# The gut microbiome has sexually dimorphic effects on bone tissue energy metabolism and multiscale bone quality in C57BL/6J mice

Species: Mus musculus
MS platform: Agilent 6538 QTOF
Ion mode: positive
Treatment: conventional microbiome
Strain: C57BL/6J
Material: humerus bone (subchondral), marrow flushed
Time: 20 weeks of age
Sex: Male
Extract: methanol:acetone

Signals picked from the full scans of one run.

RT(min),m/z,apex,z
20.84,110.067,1.2e3,-
20.87,353.263,2.9e3,-
20.87,109.099,1.1e3,-
20.87,167.913,1.1e3,-
20.89,297.164,1.1e3,-
20.91,134.887,1.5e3,-
20.91,248.893,1.4e3,-
20.91,133.908,1.2e3,-
20.91,277.210,1.2e3,-
20.93,136.057,3.6e3,-
20.93,112.987,1.2e3,-
20.93,143.991,1.0e3,-
20.98,120.968,4.0e3,-
20.98,102.053,2.0e3,-
20.98,294.896,1.5e3,-
20.98,215.119,8.9e2,-
20.98,191.938,8.1e2,-
21.00,239.234,1.6e3,-
21.00,128.960,1.2e3,-
21.03,158.976,2.6e3,-
21.03,134.891,1.6e3,-
21.03,231.905,1.5e3,-
21.05,217.097,4.3e3,-
21.05,178.024,1.3e3,-
21.07,141.953,5.4e3,-
21.09,176.986,1.3e3,-
21.09,1559.905,1.1e3,-
21.12,123.054,3.3e3,-
21.12,130.982,2.4e3,-
21.12,110.956,1.6e3,-
21.12,138.949,1.1e3,-
21.14,138.097,2.3e3,-
21.14,152.901,8.7e2,-
21.18,120.964,3.6e3,-
21.18,130.998,3.3e3,-
21.18,158.972,2.7e3,-
21.21,250.174,1.1e3,-
21.21,193.972,1.1e3,-
21.23,100.074,1.6e3,-
21.23,277.210,1.4e3,-
21.23,124.036,1.2e3,-
21.25,124.012,1.2e3,-
21.25,1543.933,1.1e3,-
21.28,114.951,2.5e3,-
21.28,137.962,1.7e3,-
21.28,191.952,1.3e3,-
21.28,288.918,1.2e3,-
21.30,146.077,1.4e3,-
21.32,295.188,1.6e3,-
21.32,109.099,1.3e3,-
21.32,441.294,1.1e3,-
21.32,307.254,1.1e3,-
21.32,347.125,9.0e2,-
21.34,267.261,1.3e3,-
21.34,105.068,1.1e3,-
21.37,425.210,1.8e3,-
21.37,323.221,1.3e3,-
21.37,142.945,9.6e2,-
21.39,257.242,4.8e3,-
21.39,381.291,1.6e3,-
21.39,383.201,1.0e3,-
21.39,321.236,9.1e2,-
21.41,214.910,1.7e3,-
21.41,193.972,9.5e2,-
21.43,301.134,1.9e3,-
21.46,125.984,9.7e2,-
21.48,214.915,1.3e3,-
21.48,277.210,1.1e3,-
21.48,110.945,8.5e2,-
21.48,110.067,8.0e2,-
21.50,128.069,1.1e3,-
21.55,141.953,1.6e3,-
21.55,173.076,1.6e3,-
21.55,120.078,1.1e3,-
21.55,259.125,1.0e3,-
21.55,322.896,9.0e2,-
21.57,114.088,1.1e3,-
21.59,148.093,1.2e3,-
21.64,262.918,1.2e3,-
21.64,441.849,1.0e3,-
21.66,111.940,2.1e3,-
21.66,193.159,1.5e3,-
21.68,110.056,1.7e3,-
21.68,226.173,9.5e2,-
21.71,172.089,1.5e3,-
21.71,128.960,1.2e3,-
21.77,134.997,1.2e3,-
21.77,288.918,8.8e2,-
21.77,104.005,8.2e2,-
21.82,124.412,7.6e2,-
21.84,353.263,2.1e3,-
21.84,132.099,1.3e3,-
21.84,1559.912,6.8e2,-
21.89,308.859,1.7e3,-
21.93,226.173,1.4e3,-
21.93,198.121,1.2e3,-
21.93,124.474,9.3e2,-
21.93,146.077,8.9e2,-
21.96,164.925,5.8e3,-
21.96,297.164,1.5e3,-
21.96,200.945,1.4e3,-
21.96,142.945,1.4e3,-
21.96,550.620,8.4e2,-
22.00,648.760,2.4e3,-
22.00,478.807,1.9e3,-
22.00,107.070,1.7e3,-
22.02,590.801,3.2e3,-
22.02,165.922,3.2e3,-
22.02,305.148,2.4e3,-
22.02,563.787,2.4e3,-
22.02,760.764,1.7e3,-
22.02,702.795,1.5e3,-
22.02,592.806,1.5e3,-
22.02,650.763,1.4e3,-
22.02,422.854,1.2e3,-
22.02,225.875,1.1e3,-
22.02,988.666,1.0e3,-
22.05,277.917,5.7e3,-
22.05,447.872,3.2e3,-
22.05,675.778,3.1e3,-
22.05,252.893,1.9e3,-
22.05,422.846,1.7e3,-
22.05,100.074,1.5e3,-
22.05,623.742,1.2e3,-
22.07,362.897,6.6e3,-
22.07,192.941,5.9e3,-
22.07,250.900,4.8e3,-
22.07,420.853,3.7e3,-
22.07,505.829,3.5e3,-
22.07,590.809,3.5e3,-
22.07,310.855,2.4e3,-
22.07,337.870,2.0e3,-
22.07,507.825,1.7e3,-
22.07,617.824,1.6e3,-
22.07,845.732,1.3e3,-
22.07,708.717,1.3e3,-
22.09,362.890,6.9e3,-
22.09,148.089,2.8e3,-
22.09,393.833,2.4e3,-
22.09,439.812,2.4e3,-
22.09,733.737,1.6e3,-
22.09,334.879,1.6e3,-
22.09,621.746,1.4e3,-
22.12,335.872,6.0e3,-
22.12,172.089,1.6e3,-
22.12,395.830,1.4e3,-
22.14,123.054,2.7e3,-
22.14,260.925,2.0e3,-
22.14,354.840,1.9e3,-
22.16,189.134,1.7e3,-
22.16,318.884,1.6e3,-
22.16,114.088,1.5e3,-
22.18,124.419,3.7e3,-
22.18,124.481,3.0e3,-
22.18,158.066,2.5e3,-
22.21,124.427,3.4e3,-
22.21,124.613,2.0e3,-
22.21,124.652,1.9e3,-
22.21,124.629,1.8e3,-
22.21,273.160,1.7e3,-
22.23,124.551,2.6e3,-
22.23,175.118,2.6e3,-
22.23,415.208,1.7e3,-
22.23,124.710,1.4e3,-
22.25,305.148,5.2e3,-
22.25,151.121,3.5e3,-
22.25,133.072,2.4e3,-
22.25,206.890,2.2e3,-
22.27,460.262,1.9e3,-
22.30,161.101,3.1e3,-
22.30,233.906,2.4e3,-
22.30,175.952,2.4e3,-
22.30,331.204,2.0e3,-
22.34,184.883,8.2e3,-
22.34,162.992,3.4e3,-
22.34,259.108,2.2e3,-
22.36,289.119,3.4e3,-
22.36,245.095,3.3e3,-
22.36,522.586,2.7e3,-
22.39,245.127,2.0e3,-
22.41,139.117,5.3e3,-
22.41,438.187,4.7e3,-
22.41,217.077,1.8e3,-
22.41,369.880,1.8e3,-
22.46,305.154,5.3e3,-
22.46,198.125,4.9e3,-
22.46,437.867,3.0e3,-
22.46,161.013,1.9e3,-
22.46,254.244,1.9e3,-
22.48,215.139,2.3e3,-
22.50,641.825,3.0e3,-
22.50,557.874,2.5e3,-
22.52,550.620,5.5e3,1
22.52,227.158,2.6e3,-
22.55,505.852,2.7e3,-
22.57,379.907,3.8e3,-
22.57,116.102,2.2e3,-
22.59,420.875,4.7e3,-
22.59,573.840,2.3e3,-
22.59,349.176,2.3e3,-
